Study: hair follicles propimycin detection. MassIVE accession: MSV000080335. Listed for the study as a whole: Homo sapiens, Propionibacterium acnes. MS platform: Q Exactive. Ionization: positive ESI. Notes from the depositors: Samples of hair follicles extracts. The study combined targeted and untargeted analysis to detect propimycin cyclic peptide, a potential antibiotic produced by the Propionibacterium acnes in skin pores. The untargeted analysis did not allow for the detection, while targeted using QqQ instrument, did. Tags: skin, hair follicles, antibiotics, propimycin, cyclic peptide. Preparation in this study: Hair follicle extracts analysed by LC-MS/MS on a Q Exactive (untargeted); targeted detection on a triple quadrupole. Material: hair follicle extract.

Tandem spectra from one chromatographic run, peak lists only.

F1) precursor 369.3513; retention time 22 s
259.246 14
243.215 15
233.230 13
215.183 21
203.180 16
201.166 13
189.166 15
175.148 34
163.149 17
161.133 82
149.135 32
147.117 100
137.134 14
135.117 61
133.101 25
123.117 25
121.101 26
119.086 21
111.118 15
109.101 74
107.086 21
105.070 19
97.101 26
95.086 64
93.071 15
85.102 19
83.086 30
81.070 54

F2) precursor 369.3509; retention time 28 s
287.278 13
259.247 13
243.211 17
233.231 14
215.180 18
203.183 15
189.167 18
175.148 30
163.151 13
161.133 73
149.135 28
148.122 13
147.117 100
135.117 54
133.102 23
123.117 28
121.103 19
119.086 20
111.118 15
109.101 58
107.086 21
105.070 17
97.101 21
95.086 62
93.071 19
85.102 13
83.086 30
81.070 46

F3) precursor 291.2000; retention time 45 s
267.887 4
180.076 4
179.070 24
174.151 2
162.063 15
161.060 100
156.139 8
133.066 7
123.045 5
81.070 2

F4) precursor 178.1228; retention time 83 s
178.126 100
172.955 2
162.066 2
161.135 1
161.062 49
150.057 5
133.103 2
133.067 10
131.976 2
121.103 2
120.054 4
119.051 45
109.103 2
105.071 2
95.087 3
93.071 1
91.055 14
88.023 4
81.071 3

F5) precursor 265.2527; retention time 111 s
265.257 52
249.224 6
248.241 6
247.247 21
237.912 20
231.215 7
220.909 8
163.150 10
161.134 17
149.134 9
147.119 6
137.134 6
135.118 26
133.102 6
123.118 17
121.101 28
119.087 8
111.118 19
109.101 56
107.086 27
97.101 35
97.066 10
95.086 100
93.071 18
85.102 21
83.086 36
81.070 69
79.055 8

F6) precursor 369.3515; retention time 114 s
285.012 11
250.940 9
243.213 17
215.182 28
201.165 9
189.166 22
177.165 8
175.150 40
161.133 88
149.134 38
147.117 100
137.134 14
135.117 73
133.102 13
123.118 37
121.103 26
119.087 15
111.117 18
109.101 73
107.087 34
105.071 20
97.102 30
95.086 76
93.071 22
91.058 10
85.102 11
83.086 38
81.070 64

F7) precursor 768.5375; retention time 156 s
768.537 65
668.456 3
468.358 4
467.347 16
386.278 4
385.272 13
324.221 2
303.204 2
302.198 4
285.185 12
245.152 2
227.142 3
202.110 11
185.176 10
184.170 100
166.162 10
123.118 6
102.092 7
84.081 27

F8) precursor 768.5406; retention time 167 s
768.538 100
468.362 5
467.357 21
385.277 21
302.200 7
202.109 10
185.174 8
184.170 75
172.031 5
166.161 7
123.118 10
102.091 94
84.082 28

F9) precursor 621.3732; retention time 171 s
621.371 33
575.781 3
468.359 4
467.350 4
427.432 3
298.206 14
296.224 3
185.175 11
184.170 100
166.160 9
128.108 3
84.082 16

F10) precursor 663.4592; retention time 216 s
663.468 4
641.312 3
609.415 3
608.408 17
607.392 36
552.332 27
551.329 50
496.269 33
495.266 100
440.206 18
439.203 61
384.150 9
383.141 39
340.756 2
327.078 23
133.087 3
103.075 2
89.060 5
77.048 2

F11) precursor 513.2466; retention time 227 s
304.122 9
303.120 62
303.089 3
234.118 15
233.115 100
233.093 5

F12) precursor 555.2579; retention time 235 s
304.123 19
303.120 100
303.088 4
276.133 8
275.125 41
275.098 2
169.047 8

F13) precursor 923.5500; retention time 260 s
686.440 8
685.436 15
262.113 15
261.110 100
261.083 5
216.125 2

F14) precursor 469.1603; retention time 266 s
469.162 100
457.115 4
452.173 7
451.173 20
435.146 3
397.115 4
396.112 14
395.103 47
377.098 14
355.897 3
339.042 4
332.139 7
331.136 19
321.035 5
267.063 4
199.039 4
181.029 4
178.144 3
175.018 12
165.033 7
122.932 3
117.011 13
83.050 6

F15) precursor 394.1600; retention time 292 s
373.139 48
372.146 25
372.103 3
371.143 100
356.127 3
353.136 3
219.177 5
195.125 5
150.028 3
101.060 9

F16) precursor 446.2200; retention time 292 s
377.132 2
279.127 5
202.109 3
149.062 4
147.065 16
135.082 8
134.068 5
133.065 100
129.056 6
120.090 4
119.086 44
111.045 5
107.087 4
105.070 3
102.092 4
83.050 4

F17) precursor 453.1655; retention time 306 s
437.198 2
436.355 2
435.177 2
418.342 3
417.354 7
319.118 3
313.279 6
239.151 5
229.006 6
228.218 2
228.197 2
227.212 27
226.184 7
211.192 14
210.185 100
209.204 6
183.044 2
109.102 3
89.061 5
83.086 3

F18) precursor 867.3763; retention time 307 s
455.169 7
454.170 29
453.167 100
438.197 11
437.193 41

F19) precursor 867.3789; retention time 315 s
455.168 7
454.171 27
453.167 100
453.106 4
438.197 14
437.194 49

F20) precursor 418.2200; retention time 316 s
136.084 3
135.080 3
121.094 18
120.089 70
119.086 100
91.054 3

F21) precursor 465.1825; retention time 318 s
465.180 30
447.169 3
434.157 17
433.154 73
409.117 11
388.196 11
387.193 43
378.095 7
377.091 36
369.182 11
332.134 19
331.130 100
321.029 12
313.119 6
275.067 13
231.078 9
227.047 7
181.026 20
179.047 3
176.019 3
175.015 39
165.031 11
147.117 4
147.021 12
117.010 31
101.060 4
97.005 3
83.049 24

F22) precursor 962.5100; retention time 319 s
532.278 4
531.273 9
415.212 6
397.201 3
263.127 5
135.080 11
133.065 11
120.089 9
119.086 100
111.044 2

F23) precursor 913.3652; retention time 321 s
501.169 3
500.168 32
499.164 100
489.180 4
472.172 8
471.169 23
454.162 4
453.158 14
437.194 3
365.091 7
337.096 2
319.091 2
295.085 4
277.075 11
265.075 2
259.064 5
251.059 9
233.049 2
203.023 6
185.012 15
161.012 17
143.002 16
134.997 2
119.087 2
116.987 5
98.976 7

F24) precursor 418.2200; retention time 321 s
136.084 3
135.080 4
121.092 19
120.089 69
119.086 100
107.086 2
91.054 3

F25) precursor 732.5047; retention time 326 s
437.193 3
319.303 22
318.300 100
301.293 4
300.289 20
283.283 4
282.279 18
270.279 3
264.268 3

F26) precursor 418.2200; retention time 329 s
136.084 3
135.080 4
133.065 2
121.092 19
120.089 70
119.086 100
107.086 2
91.054 3

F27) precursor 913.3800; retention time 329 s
501.168 4
500.167 28
499.164 100
472.173 14
471.169 41
454.162 13
453.159 41
365.091 23
337.096 18
319.084 9
307.085 8
293.069 8
277.074 5
269.070 7
265.075 6
251.059 22
235.064 5
231.018 5
209.049 5
203.026 9
185.012 11
173.012 7
161.012 7
146.996 4
143.002 5
128.986 4
116.986 5
98.977 6

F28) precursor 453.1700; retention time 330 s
453.167 100
437.197 2
389.212 1
313.276 1
300.116 2
283.692 1
257.058 1
241.886 1
233.075 12
227.215 1
210.185 8
203.024 1
197.191 1
183.043 1
175.046 1
166.039 25
153.033 1
152.133 1
144.027 2
119.087 4
119.079 1
98.976 1
98.110 1
89.060 1
81.071 1

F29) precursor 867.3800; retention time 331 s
471.176 3
455.176 6
454.171 26
453.167 100
453.077 3
452.212 13
451.210 9
438.205 3
437.194 10
119.087 2

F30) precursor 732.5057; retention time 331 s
319.303 22
318.300 100
301.293 4
300.289 20
283.282 4
282.279 16
270.279 3
264.268 2
95.086 2

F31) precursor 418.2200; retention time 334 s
237.164 2
136.084 3
135.080 4
134.068 2
133.065 3
121.092 19
120.089 69
119.086 100
91.054 3

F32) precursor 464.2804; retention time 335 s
464.280 100
408.106 2
272.193 12
271.190 61
220.112 4
216.131 13
215.128 93
197.117 2
194.097 3
189.112 4
135.080 3
125.096 15
119.085 2
107.086 4
97.101 13
83.086 4
81.070 2

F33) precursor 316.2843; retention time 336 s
316.289 100
300.289 17
298.273 6
282.279 18
280.267 4
271.210 4
270.283 4
268.268 4
257.271 5
256.263 29
253.198 2
149.098 2
135.118 2
134.081 11
123.118 5
121.103 3
116.071 2
109.102 7
106.086 39
102.092 3
97.102 5
95.086 8
89.080 2
88.076 44
85.101 11
83.086 4
81.070 7
75.064 4

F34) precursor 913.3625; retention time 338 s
867.362 6
500.167 16
499.164 52
472.172 7
471.169 28
454.162 26
453.159 100
365.091 16
337.096 11
319.085 13
307.084 9
277.075 5
269.074 5
265.074 11
263.059 7
251.059 19
247.064 7
231.018 5
209.049 6
203.023 8
185.012 13
173.012 8
161.012 6
146.997 7
128.986 9
116.987 7
110.975 4
98.975 7

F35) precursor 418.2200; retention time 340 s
136.084 3
135.080 4
121.092 20
120.089 70
119.086 100
91.054 2

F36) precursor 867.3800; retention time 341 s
455.177 5
454.170 30
453.167 100
452.213 13
451.209 11
438.204 4
437.196 9

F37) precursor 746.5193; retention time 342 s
437.194 6
333.319 25
332.316 100
315.309 5
314.304 17
297.299 3
296.294 16
284.294 3
278.284 3
184.073 4

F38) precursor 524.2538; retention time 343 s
453.171 3
452.168 26
451.164 100
434.157 5
433.154 20
396.105 7
395.102 32
388.197 6
387.193 22
378.095 4
377.091 17
369.183 3
339.039 5
332.133 11
331.130 54
321.028 5
313.119 3
275.067 6
231.078 5
181.026 3
175.015 11
165.031 13
147.021 3
135.020 2
117.010 7
83.049 7

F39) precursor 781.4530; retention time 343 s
439.209 4
438.197 23
437.193 80
368.248 21
367.246 100
367.203 4
303.122 3
119.087 5

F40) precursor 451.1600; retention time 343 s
451.164 49
434.157 8
433.154 32
396.105 13
395.102 56
388.197 8
387.193 32
378.095 7
377.091 33
369.183 5
339.039 8
332.133 20
331.130 100
321.028 11
313.119 7
275.068 15
231.078 12
227.047 6
181.026 9
176.018 4
175.015 45
165.031 34
147.020 9
135.020 8
117.010 23
101.060 4
83.049 25
82.989 3

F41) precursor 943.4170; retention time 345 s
529.208 6
475.152 2
474.150 22
473.146 100
438.197 15
437.193 51
410.179 6
409.175 26
303.121 2

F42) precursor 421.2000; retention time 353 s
421.199 100
406.162 5
405.159 30
399.138 4
350.100 10
349.097 94
294.037 2
293.034 27
231.079 2
227.047 2
175.016 16
119.026 6
83.049 5

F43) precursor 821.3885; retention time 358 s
439.200 3
438.197 29
437.194 100
408.187 9
407.183 40
303.120 3

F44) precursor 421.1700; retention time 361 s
405.169 3
400.150 8
399.139 62
375.165 9
355.149 19
349.102 3
287.130 4
260.842 2
203.109 9
198.135 2
186.102 16
185.096 93
184.076 3
173.098 3
158.106 3
157.101 44
145.103 2
142.080 8
134.070 11
133.065 100
119.087 5
95.086 4
85.029 5
81.071 3

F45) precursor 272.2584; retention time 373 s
255.251 8
255.178 8
254.248 38
245.267 19
244.264 100
237.167 3
235.209 3
217.196 5
215.168 17
185.135 3
161.135 4
151.150 4
137.134 3
135.117 4
133.103 3
123.117 6
121.101 5
111.117 4
109.101 13
107.087 3
97.101 8
96.089 4
95.086 20
90.055 40
89.061 3
85.101 16
83.086 6
81.070 12

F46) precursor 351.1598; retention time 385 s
279.092 3
278.089 24
277.086 100
260.079 5
259.075 23
249.091 5
234.063 4
233.095 3
233.060 19
232.084 2
231.081 14
230.140 2
227.128 3
222.100 2
221.096 9
205.101 2
194.068 16
193.065 94
165.091 4
133.028 11
121.065 8
115.087 4
95.085 2
89.060 3

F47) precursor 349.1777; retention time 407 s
349.178 30
311.188 2
309.203 22
230.136 2
151.096 5
139.095 5
138.091 33
122.068 14
121.101 2
121.065 100
109.101 3
95.086 4
93.070 3
89.060 4
85.101 3
83.086 2
81.070 3

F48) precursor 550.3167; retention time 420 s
279.122 2
238.167 2
237.164 12
235.148 2
135.080 7
133.065 13
129.055 3
120.089 11
119.086 100
111.044 3
107.086 2
91.054 2

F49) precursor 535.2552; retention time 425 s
535.256 24
347.100 5
330.092 17
329.089 100
264.268 3
237.164 3
119.086 5

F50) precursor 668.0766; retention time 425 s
668.078 12
535.064 21
534.063 42
530.037 10
529.032 15
521.065 11
517.053 23
516.052 46
514.025 10
413.033 19
410.002 36
409.000 100
400.028 11
395.021 8
394.011 8
393.004 23
378.018 9
377.012 23
363.004 9
293.079 12
281.247 36
264.268 10
241.971 15
158.060 14
156.044 35
138.057 8
121.016 11
119.086 36

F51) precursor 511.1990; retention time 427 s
496.171 3
473.147 14
457.219 4
457.157 11
456.139 25
455.136 100
455.078 4
272.260 3
264.271 3
119.087 3
89.060 3
